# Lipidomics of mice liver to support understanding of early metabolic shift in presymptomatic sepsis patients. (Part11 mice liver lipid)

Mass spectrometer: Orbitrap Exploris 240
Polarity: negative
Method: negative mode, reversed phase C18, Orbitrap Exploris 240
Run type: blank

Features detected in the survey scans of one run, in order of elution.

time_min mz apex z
19.79 239.067 3.3e4 -
19.80 711.837 4.6e4 -
19.80 546.932 4.0e4 -
19.80 563.836 3.8e4 -
19.80 489.214 3.6e4 -
19.80 801.819 3.4e4 -
19.80 574.848 2.9e4 -
19.81 305.216 5.5e4 -
19.81 340.899 4.1e4 -
19.81 764.770 3.8e4 -
19.81 384.951 3.7e4 -
19.81 460.865 3.7e4 -
19.81 221.903 3.2e4 -
19.81 329.925 2.5e4 -
19.82 654.799 4.3e4 -
19.82 976.766 3.8e4 -
19.82 501.115 2.8e4 -
19.84 597.134 4.4e4 -
19.84 203.941 3.1e4 -
19.84 354.908 2.5e4 -
19.85 512.166 4.7e4 -
19.85 519.838 4.2e4 -
19.85 945.825 4.1e4 -
19.85 216.937 3.5e4 -
19.85 475.174 3.4e4 -
19.85 778.813 3.3e4 -
19.85 427.861 3.1e4 -
19.85 233.930 3.1e4 -
19.85 538.903 2.8e4 -
19.86 732.816 5.7e4 -
19.86 868.793 3.7e4 -
19.86 858.764 3.5e4 -
19.86 562.822 3.3e4 -
19.87 735.844 4.2e4 -
19.87 327.921 3.8e4 -
19.87 363.942 3.2e4 -
19.87 504.884 3.1e4 -
19.88 364.938 3.0e4 -
19.88 688.832 2.8e4 -
19.88 770.865 2.7e4 -
